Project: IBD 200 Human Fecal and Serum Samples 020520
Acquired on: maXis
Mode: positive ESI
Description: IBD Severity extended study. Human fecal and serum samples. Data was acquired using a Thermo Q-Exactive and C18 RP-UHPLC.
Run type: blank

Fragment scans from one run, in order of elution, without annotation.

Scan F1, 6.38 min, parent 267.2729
239.114:71 176.122:69 123.121:143 116.970:84 109.103:281 105.048:74 100.974:103 97.102:94 95.087:999 93.071:138 91.057:83 83.086:214 83.053:69 81.070:568 79.054:220 71.050:150 69.072:329 67.055:380

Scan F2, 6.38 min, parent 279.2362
279.233:503 149.025:213 137.097:89 137.061:143 124.049:106 123.081:131 109.102:135 107.087:113 105.072:91 97.067:75 95.087:396 95.050:999 93.072:196 91.056:113 85.027:139 81.071:321 79.055:148 67.054:119

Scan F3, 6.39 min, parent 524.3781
524.373:128 506.362:66 185.079:72 184.075:999 125.001:64 104.108:330 86.097:51

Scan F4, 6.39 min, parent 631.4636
506.366:90 349.273:267 347.257:172 337.235:141 336.229:88 335.220:500 333.242:75 333.207:72 331.226:74 329.199:95 322.242:138 321.243:486 320.231:193 319.226:999 305.247:138 184.075:469 179.070:83 165.054:82

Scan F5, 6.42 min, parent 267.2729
185.126:68 137.060:67 123.118:94 116.968:131 109.103:373 107.084:71 100.974:224 97.103:115 96.091:109 95.086:999 93.070:191 83.087:260 82.075:101 81.071:787 79.055:361 77.039:84 69.070:321 67.055:361

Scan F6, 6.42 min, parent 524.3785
524.374:118 506.362:53 341.307:40 185.078:61 184.075:999 125.001:54 104.108:304 86.098:55

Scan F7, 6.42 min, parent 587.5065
478.329:45 335.221:44 321.240:83 319.226:188 307.262:146 306.253:219 305.246:999 303.233:175 184.075:41

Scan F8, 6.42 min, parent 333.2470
333.242:437 331.228:531 224.121:321 223.113:208 207.036:214 205.117:180 193.086:339 193.017:315 179.068:518 172.017:196 165.056:481 153.002:240 138.011:224 137.009:630 123.013:590 122.015:705 121.014:999 109.101:193

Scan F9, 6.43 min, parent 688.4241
688.419:797 686.433:150 685.433:127 629.340:227 393.286:147 391.281:185 389.268:163 383.213:211 381.192:175 367.266:162 321.237:147 320.232:117 319.226:300 184.075:999 175.134:135 133.087:278 124.081:194 117.091:185

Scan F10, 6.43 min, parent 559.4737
557.414:102 557.321:129 478.332:80 321.242:108 320.228:60 319.226:252 307.262:142 307.218:71 306.253:105 305.247:999 303.230:178 291.236:77 278.219:100 277.216:513 223.117:89 205.109:68 184.075:132 137.008:122

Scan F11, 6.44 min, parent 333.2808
331.228:318 223.116:204 207.107:189 206.113:171 205.110:164 193.085:279 193.018:182 186.109:156 179.069:183 171.017:178 154.007:178 153.005:296 138.008:257 137.009:635 123.012:453 122.014:397 121.015:999 69.045:367

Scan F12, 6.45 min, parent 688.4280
688.424:90 629.347:142 506.358:131 505.354:198 503.371:68 391.281:111 389.270:97 387.256:60 367.267:54 347.257:77 321.242:88 319.226:230 184.075:999 133.088:113 124.082:59 102.068:59 89.061:83 86.096:56

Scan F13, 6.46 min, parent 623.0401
623.034:386 558.018:90 540.008:295 477.991:89 475.995:65 455.990:54 393.974:54 323.256:51 322.244:50 321.242:176 320.228:57 319.226:154 185.079:55 184.075:999

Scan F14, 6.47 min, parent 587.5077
321.243:64 319.227:186 307.261:150 306.249:177 305.247:999 303.230:105

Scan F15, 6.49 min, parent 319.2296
319.226:999 317.314:63 271.156:68 241.109:61 208.962:93 190.954:97 176.934:81 148.112:97 137.010:140 132.964:125 121.088:91 116.005:62 114.953:95 109.102:66 97.994:106 96.997:59 79.057:77 70.067:65

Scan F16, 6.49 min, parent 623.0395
623.033:368 558.018:80 541.012:45 540.006:316 477.990:101 475.996:48 455.992:62 393.972:49 322.246:53 321.242:150 320.229:41 319.227:163 185.080:70 184.075:999

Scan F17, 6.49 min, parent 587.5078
321.245:43 319.227:168 307.261:82 306.250:155 305.247:999 303.232:138

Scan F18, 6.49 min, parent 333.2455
193.020:203 171.016:138 161.113:111 157.017:112 155.002:135 153.004:198 139.007:257 138.010:203 137.010:992 132.963:163 123.010:713 122.015:502 121.015:999 118.999:297 104.987:130 95.086:148 91.056:266 69.045:462

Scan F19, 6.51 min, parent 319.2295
319.226:999 273.139:54 190.951:80 176.935:59 174.956:70 153.115:53 149.118:62 148.111:72 137.009:93 135.113:69 134.098:54 132.964:71 121.090:143 121.015:62 116.969:113 105.026:60 95.049:65 69.046:92

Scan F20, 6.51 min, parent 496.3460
496.342:180 479.332:47 478.333:113 353.205:49 337.214:72 313.275:71 239.117:56 213.045:62 207.103:49 185.079:132 184.075:999 153.003:42 137.010:52 125.001:90 121.015:48 104.109:330 86.096:96 85.102:43

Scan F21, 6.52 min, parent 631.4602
506.364:154 478.332:112 349.272:353 349.233:131 347.259:415 337.239:127 336.227:98 335.219:242 333.246:159 333.204:122 329.195:178 322.244:132 321.238:392 320.229:251 319.226:999 305.249:236 184.075:850 179.069:113

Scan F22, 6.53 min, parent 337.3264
337.323:999 335.308:914 269.185:48 190.953:54 179.120:47 179.070:44 174.956:40 121.014:57 82.054:60 69.070:65 69.046:720

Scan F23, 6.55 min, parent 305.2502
171.015:126 155.021:78 153.005:225 138.012:48 137.010:672 122.995:49 122.015:73 121.089:90 121.015:999 118.999:243 104.983:104 75.029:50

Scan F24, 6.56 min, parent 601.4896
341.307:59 321.242:197 320.230:215 319.227:999 305.247:210

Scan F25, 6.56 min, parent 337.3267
337.324:999 335.308:781 194.945:52 193.087:56 179.116:42 179.068:85 174.957:61 165.052:49 139.039:46 125.073:40 121.015:52 114.954:43 109.103:40 97.104:45 83.089:53 82.055:45 77.007:40 69.046:598

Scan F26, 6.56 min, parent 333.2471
190.952:127 179.072:187 171.016:258 157.019:142 154.004:169 153.003:352 139.006:397 138.010:322 137.011:602 123.011:553 122.015:434 121.015:999 120.996:216 119.001:167 116.004:131 91.057:134 82.054:208 69.047:243

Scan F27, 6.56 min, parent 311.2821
221.193:121 139.007:250 138.010:138 132.966:109 123.012:582 115.059:143 109.104:111 105.072:188 101.040:127 99.046:124 97.049:115 95.086:108 95.049:999 83.087:177 81.071:152 79.055:148 67.054:182 61.011:138

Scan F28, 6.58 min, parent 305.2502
171.016:173 155.020:77 153.005:306 138.992:45 138.010:70 137.010:707 122.994:47 122.014:81 121.089:80 121.014:999 118.999:211 104.982:104 75.027:54

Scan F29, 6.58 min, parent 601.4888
341.307:40 321.242:155 320.230:201 319.226:999 305.247:221

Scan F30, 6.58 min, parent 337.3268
337.323:993 335.307:999 190.953:70 179.068:60 174.957:57 132.963:50 121.017:53 97.995:44 95.088:54 69.045:499
